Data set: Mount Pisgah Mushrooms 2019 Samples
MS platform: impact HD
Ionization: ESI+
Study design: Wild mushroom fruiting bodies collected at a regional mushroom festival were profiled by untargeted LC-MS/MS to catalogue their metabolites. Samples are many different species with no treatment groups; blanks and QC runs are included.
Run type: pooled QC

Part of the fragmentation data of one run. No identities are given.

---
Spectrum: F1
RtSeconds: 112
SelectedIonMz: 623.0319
mz: [393.9634, 413.9731, 415.9678, 455.9828, 475.9908, 477.9856, 540.0042, 541.0085, 558.0146, 623.0320]
rel: [17, 9, 13, 17, 15, 31, 77, 10, 21, 100]

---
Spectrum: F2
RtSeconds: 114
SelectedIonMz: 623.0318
mz: [393.9634, 413.9705, 415.9688, 455.9831, 475.9896, 477.9858, 540.0027, 541.0061, 558.0145, 623.0318]
rel: [17, 10, 12, 14, 14, 29, 76, 9, 24, 100]

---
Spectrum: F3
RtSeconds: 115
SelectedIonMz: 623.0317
mz: [331.9437, 393.9645, 413.9703, 415.9640, 455.9836, 475.9891, 477.9849, 540.0043, 558.0125, 623.0319]
rel: [10, 17, 11, 10, 12, 17, 30, 78, 28, 100]

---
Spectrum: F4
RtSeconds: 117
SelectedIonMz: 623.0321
mz: [331.9432, 393.9634, 413.9700, 455.9826, 475.9889, 477.9856, 540.0042, 541.0061, 558.0154, 623.0316]
rel: [12, 19, 13, 17, 17, 33, 85, 10, 27, 100]

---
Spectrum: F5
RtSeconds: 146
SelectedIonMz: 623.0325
mz: [331.9412, 393.9642, 413.9718, 415.9675, 455.9824, 475.9898, 477.9846, 540.0046, 558.0145, 623.0325]
rel: [9, 16, 11, 9, 12, 19, 33, 75, 23, 100]

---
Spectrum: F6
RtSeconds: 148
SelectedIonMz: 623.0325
mz: [331.9427, 393.9641, 413.9715, 455.9837, 475.9902, 477.9854, 540.0051, 541.0042, 558.0139, 623.0312]
rel: [10, 14, 11, 15, 17, 33, 82, 9, 27, 100]

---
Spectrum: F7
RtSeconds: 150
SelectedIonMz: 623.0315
mz: [393.9625, 413.9719, 415.9651, 455.9820, 475.9898, 477.9846, 540.0046, 541.0067, 558.0130, 623.0322]
rel: [15, 9, 8, 12, 13, 30, 80, 8, 25, 100]

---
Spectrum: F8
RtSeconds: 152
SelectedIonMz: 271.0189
mz: [65.0092, 92.0230, 93.0264, 108.0195, 109.0229, 110.0352, 116.0036, 155.9908, 156.9932, 157.9872]
rel: [4, 76, 5, 100, 6, 7, 13, 89, 6, 3]

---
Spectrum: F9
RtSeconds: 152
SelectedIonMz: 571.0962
mz: [279.0787, 293.0022, 301.0615, 302.0642, 303.0588]
rel: [3, 17, 100, 16, 5]

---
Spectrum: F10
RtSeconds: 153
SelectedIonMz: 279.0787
mz: [92.0231, 108.0195, 122.0476, 124.0636, 125.0664, 155.9905, 186.0148, 204.0267, 213.0972, 279.0782]
rel: [42, 64, 10, 100, 6, 48, 37, 48, 22, 10]

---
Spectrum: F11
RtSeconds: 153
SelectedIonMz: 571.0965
mz: [293.0018, 301.0615, 302.0641, 303.0626]
rel: [13, 100, 17, 5]

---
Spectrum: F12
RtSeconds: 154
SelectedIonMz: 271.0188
mz: [65.0099, 92.0229, 93.0262, 108.0194, 109.0235, 110.0355, 116.0040, 155.9905, 156.9938]
rel: [5, 87, 6, 100, 6, 7, 11, 70, 4]

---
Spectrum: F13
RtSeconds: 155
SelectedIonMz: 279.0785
mz: [92.0227, 108.0194, 122.0483, 124.0634, 125.0673, 155.9911, 186.0145, 204.0268, 213.0990, 279.0783]
rel: [38, 57, 8, 100, 7, 41, 29, 43, 16, 9]

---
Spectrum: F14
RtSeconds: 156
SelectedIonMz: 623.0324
mz: [393.9636, 413.9709, 415.9678, 455.9810, 475.9912, 477.9859, 540.0031, 541.0069, 558.0145, 623.0305]
rel: [17, 10, 11, 15, 15, 29, 79, 9, 26, 100]

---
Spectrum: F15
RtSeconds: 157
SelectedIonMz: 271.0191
mz: [80.0201, 92.0227, 108.0194, 110.0417, 116.0027, 131.0641, 155.9908, 156.9925, 167.0024, 198.0755]
rel: [8, 100, 95, 5, 19, 5, 78, 10, 7, 6]

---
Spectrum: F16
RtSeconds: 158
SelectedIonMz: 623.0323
mz: [393.9640, 413.9720, 415.9662, 455.9839, 475.9897, 477.9854, 540.0034, 541.0048, 558.0148, 623.0316]
rel: [15, 9, 9, 17, 15, 30, 81, 9, 28, 100]

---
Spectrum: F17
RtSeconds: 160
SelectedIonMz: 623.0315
mz: [331.9446, 393.9643, 413.9713, 455.9808, 475.9888, 477.9841, 540.0040, 541.0065, 558.0134, 623.0320]
rel: [11, 15, 11, 15, 17, 31, 85, 10, 26, 100]

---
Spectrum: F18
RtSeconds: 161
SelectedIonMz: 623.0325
mz: [331.9456, 393.9647, 413.9706, 415.9667, 455.9849, 475.9895, 477.9846, 540.0047, 558.0154, 623.0325]
rel: [9, 22, 11, 12, 15, 22, 35, 86, 26, 100]

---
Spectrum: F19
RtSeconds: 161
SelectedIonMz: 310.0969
mz: [182.0419, 210.0380, 210.0749, 211.0399, 211.0779, 238.0717, 239.0760, 282.0638, 283.0668, 310.0955]
rel: [9, 32, 28, 6, 5, 100, 16, 82, 13, 73]

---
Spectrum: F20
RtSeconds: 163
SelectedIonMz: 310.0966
mz: [182.0417, 210.0375, 210.0748, 211.0767, 238.0719, 239.0757, 282.0630, 283.0667, 310.0967]
rel: [5, 31, 25, 4, 100, 16, 66, 13, 53]

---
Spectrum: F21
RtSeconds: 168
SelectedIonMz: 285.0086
mz: [65.0094, 92.0230, 93.0263, 108.0195, 109.0228, 110.0352, 129.9938, 155.9908, 156.9937]
rel: [4, 68, 4, 100, 6, 5, 12, 95, 6]

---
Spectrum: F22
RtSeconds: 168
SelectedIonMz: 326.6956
mz: [92.0223, 93.0273, 108.0200, 129.9936, 155.9910, 231.9801, 285.0086, 287.0052, 322.9588, 324.9530]
rel: [18, 10, 44, 25, 100, 9, 54, 18, 66, 25]

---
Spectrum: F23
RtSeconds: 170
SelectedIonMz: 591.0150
mz: [155.9914, 285.0060, 306.9920, 307.9929, 308.9893, 322.9598, 358.9798]
rel: [12, 4, 100, 8, 24, 4, 5]

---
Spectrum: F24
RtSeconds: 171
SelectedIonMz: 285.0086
mz: [65.0089, 80.0218, 92.0231, 93.0258, 108.0195, 109.0229, 110.0355, 129.9938, 155.9909, 156.9938]
rel: [3, 4, 81, 5, 100, 6, 8, 12, 73, 6]

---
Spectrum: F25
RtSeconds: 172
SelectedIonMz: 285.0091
mz: [80.0213, 92.0234, 93.0286, 108.0194, 109.0233, 110.0462, 129.9905, 155.9907, 157.9860, 266.9981]
rel: [4, 98, 9, 100, 8, 13, 9, 79, 6, 4]

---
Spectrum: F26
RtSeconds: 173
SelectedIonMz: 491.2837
mz: [70.0353, 136.0535, 137.0554, 183.1279, 199.1932, 211.1291, 229.1389, 230.1436, 235.1274]
rel: [19, 43, 11, 4, 4, 5, 100, 5, 14]

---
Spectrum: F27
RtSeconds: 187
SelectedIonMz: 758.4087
mz: [217.1179, 227.0883, 245.1125, 268.1566, 344.1718, 345.1758, 491.2520, 588.3014, 589.3035, 758.4099]
rel: [15, 16, 19, 10, 100, 11, 9, 32, 19, 10]

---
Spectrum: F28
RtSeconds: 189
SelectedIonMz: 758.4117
mz: [199.0926, 217.1165, 227.0868, 229.0976, 245.1133, 268.1488, 344.1717, 345.1805, 588.3036, 589.2988]
rel: [9, 27, 17, 10, 8, 7, 100, 15, 35, 19]

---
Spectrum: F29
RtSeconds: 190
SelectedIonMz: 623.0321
mz: [393.9635, 413.9714, 415.9671, 455.9833, 475.9897, 477.9854, 540.0050, 541.0087, 558.0167, 623.0317]
rel: [20, 17, 13, 19, 21, 34, 93, 11, 24, 100]

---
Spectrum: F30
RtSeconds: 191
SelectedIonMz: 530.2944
mz: [70.0358, 120.0565, 127.0635, 155.0607, 183.1294, 217.1147, 229.1390, 230.1422, 284.1278, 285.1286]
rel: [9, 6, 30, 41, 5, 5, 100, 14, 5, 7]

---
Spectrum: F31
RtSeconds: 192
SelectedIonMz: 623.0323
mz: [393.9632, 413.9685, 415.9680, 455.9831, 475.9906, 477.9854, 540.0044, 541.0081, 558.0152, 623.0312]
rel: [20, 12, 9, 16, 19, 30, 89, 13, 30, 100]

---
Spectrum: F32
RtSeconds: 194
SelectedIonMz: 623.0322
mz: [393.9629, 413.9710, 415.9663, 455.9828, 475.9899, 477.9853, 540.0035, 541.0071, 558.0140, 623.0310]
rel: [19, 11, 11, 17, 20, 35, 95, 10, 32, 100]

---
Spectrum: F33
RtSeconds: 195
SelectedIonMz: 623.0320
mz: [393.9641, 413.9708, 415.9675, 455.9819, 475.9904, 477.9844, 540.0044, 541.0049, 558.0152, 623.0317]
rel: [18, 12, 10, 16, 18, 28, 74, 10, 27, 100]

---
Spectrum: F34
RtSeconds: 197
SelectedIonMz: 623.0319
mz: [331.9431, 393.9642, 413.9713, 415.9681, 455.9825, 475.9879, 477.9836, 540.0045, 558.0156, 623.0315]
rel: [12, 18, 11, 10, 15, 17, 32, 78, 26, 100]

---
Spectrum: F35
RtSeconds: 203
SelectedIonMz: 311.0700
mz: [92.0224, 108.0198, 127.0264, 154.0410, 155.9907, 156.0563, 173.0387, 218.0093, 245.0895, 311.0691]
rel: [21, 35, 5, 8, 44, 100, 5, 6, 11, 19]

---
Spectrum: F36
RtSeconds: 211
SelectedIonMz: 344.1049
mz: [185.0520, 214.0688, 270.0634, 271.0667, 288.0770, 298.0603, 316.0655]
rel: [5, 5, 100, 10, 7, 12, 8]

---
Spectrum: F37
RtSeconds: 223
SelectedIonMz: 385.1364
mz: [124.0614, 181.0713, 186.0133, 198.0848, 199.0902, 200.1031, 204.0277, 214.0811, 215.0879, 385.1420]
rel: [11, 8, 24, 100, 20, 18, 16, 68, 8, 10]

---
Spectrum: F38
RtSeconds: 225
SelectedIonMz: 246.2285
mz: [70.0356, 88.0493, 102.0651, 106.0616, 180.1554, 184.1902, 202.1983, 228.2159, 229.2164, 246.2285]
rel: [3, 16, 5, 12, 1, 1, 6, 25, 3, 100]

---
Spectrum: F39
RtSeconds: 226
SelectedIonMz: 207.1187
mz: [155.0392, 165.0509, 178.0573, 189.0509, 190.0601, 191.0641, 202.0601, 203.0680, 204.0763, 205.0836]
rel: [20, 26, 51, 39, 76, 33, 34, 93, 100, 94]

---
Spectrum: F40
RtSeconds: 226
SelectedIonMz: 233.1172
mz: [91.0274, 117.0460, 178.0589, 191.0673, 203.0683, 204.0756, 205.0835, 217.0854, 218.0926, 233.1172]
rel: [40, 31, 32, 72, 76, 62, 56, 42, 100, 71]

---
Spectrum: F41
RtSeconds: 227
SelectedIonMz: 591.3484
mz: [233.1176, 278.1782, 279.1815]
rel: [16, 100, 20]

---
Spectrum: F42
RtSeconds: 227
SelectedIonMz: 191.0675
mz: [115.0314, 165.0501, 166.0537, 178.0596, 189.0516, 191.0670]
rel: [2, 25, 2, 6, 52, 100]

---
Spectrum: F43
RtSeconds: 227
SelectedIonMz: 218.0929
mz: [130.9785, 141.0457, 198.9812, 202.0611, 203.0679, 204.0690, 213.0585, 215.0683, 216.0759, 218.0907]
rel: [12, 5, 3, 100, 100, 17, 5, 38, 15, 69]

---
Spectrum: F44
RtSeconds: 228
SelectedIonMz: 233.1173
mz: [91.0273, 117.0463, 178.0588, 191.0675, 203.0684, 204.0760, 205.0839, 217.0850, 218.0925, 233.1169]
rel: [33, 36, 26, 59, 75, 53, 52, 33, 100, 58]

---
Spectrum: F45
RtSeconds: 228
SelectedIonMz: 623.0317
mz: [393.9622, 413.9700, 415.9662, 455.9823, 475.9887, 477.9851, 540.0040, 541.0039, 558.0134, 623.0317]
rel: [15, 13, 12, 15, 15, 31, 78, 10, 26, 100]

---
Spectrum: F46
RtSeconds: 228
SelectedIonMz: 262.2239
mz: [88.0480, 118.0620, 130.9777, 167.0033, 214.2001, 215.2062, 262.2254]
rel: [21, 11, 4, 4, 100, 12, 30]

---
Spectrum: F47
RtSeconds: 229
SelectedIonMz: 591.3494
mz: [105.0442, 130.9776, 155.9906, 191.0676, 233.1171, 278.1780, 279.1813, 350.0944]
rel: [4, 4, 4, 5, 17, 100, 21, 5]

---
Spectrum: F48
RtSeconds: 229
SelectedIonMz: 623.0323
mz: [393.9626, 413.9707, 415.9646, 455.9821, 475.9887, 477.9843, 540.0034, 541.0080, 558.0159, 623.0317]
rel: [14, 12, 11, 15, 19, 34, 82, 8, 25, 100]

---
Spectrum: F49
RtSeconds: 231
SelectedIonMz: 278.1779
mz: [91.0277, 105.0447, 117.0458, 155.0646, 179.0666, 191.0674, 205.0840, 218.0925, 233.1166, 278.1770]
rel: [56, 70, 74, 40, 42, 98, 67, 75, 100, 48]

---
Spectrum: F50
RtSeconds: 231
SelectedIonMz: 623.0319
mz: [393.9624, 413.9691, 415.9631, 455.9817, 475.9907, 477.9849, 540.0038, 541.0054, 558.0148, 623.0325]
rel: [18, 10, 12, 15, 14, 33, 79, 9, 22, 100]

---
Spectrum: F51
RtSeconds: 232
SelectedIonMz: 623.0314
mz: [331.9448, 393.9649, 413.9691, 455.9821, 475.9890, 477.9856, 540.0034, 541.0076, 558.0157, 623.0306]
rel: [12, 15, 12, 15, 16, 32, 81, 10, 28, 100]

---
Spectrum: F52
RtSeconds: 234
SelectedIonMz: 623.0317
mz: [393.9614, 413.9692, 415.9661, 455.9834, 475.9891, 477.9852, 540.0036, 541.0057, 558.0154, 623.0320]
rel: [18, 13, 12, 18, 17, 32, 80, 11, 28, 100]

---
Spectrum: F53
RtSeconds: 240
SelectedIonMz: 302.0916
mz: [172.0580, 173.0679, 200.0508, 256.0463, 257.0520, 258.0527, 274.0578]
rel: [7, 4, 6, 100, 16, 5, 10]

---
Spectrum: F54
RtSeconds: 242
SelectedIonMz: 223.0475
mz: [73.0186, 130.9794, 169.0174, 190.9836, 191.9830, 207.0155, 208.0161, 208.9946, 209.9938, 210.9957]
rel: [6, 7, 6, 81, 12, 93, 21, 100, 17, 5]

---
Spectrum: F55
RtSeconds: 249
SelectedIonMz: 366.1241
mz: [214.9029, 268.0854, 269.0901, 319.0917, 322.0931, 323.0977, 324.0993, 328.0894, 338.0938, 366.1208]
rel: [6, 28, 11, 6, 38, 100, 14, 7, 6, 81]

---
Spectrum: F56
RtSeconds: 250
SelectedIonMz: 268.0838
mz: [184.0937, 185.0971, 196.0942, 212.0903, 213.0946, 240.0890, 268.0833]
rel: [64, 9, 2, 52, 8, 2, 100]

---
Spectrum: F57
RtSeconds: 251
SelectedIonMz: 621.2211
mz: [322.0949, 323.0980, 477.9847, 540.0040, 558.0147]
rel: [100, 18, 4, 12, 4]

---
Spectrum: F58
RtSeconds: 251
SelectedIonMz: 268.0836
mz: [130.9769, 156.0581, 168.0573, 184.0939, 185.0960, 196.0961, 212.0901, 213.0935, 240.0890, 268.0834]
rel: [2, 3, 3, 64, 11, 2, 48, 7, 2, 100]

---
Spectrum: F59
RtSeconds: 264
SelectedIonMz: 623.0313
mz: [393.9629, 413.9705, 415.9660, 455.9824, 475.9897, 477.9856, 540.0026, 541.0066, 558.0142, 623.0312]
rel: [22, 14, 12, 18, 19, 38, 86, 11, 32, 100]

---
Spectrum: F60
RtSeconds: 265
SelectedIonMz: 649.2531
mz: [333.1027, 336.1117, 337.1143, 338.1169, 342.1079, 489.6739, 490.1755]
rel: [8, 100, 34, 4, 14, 10, 6]
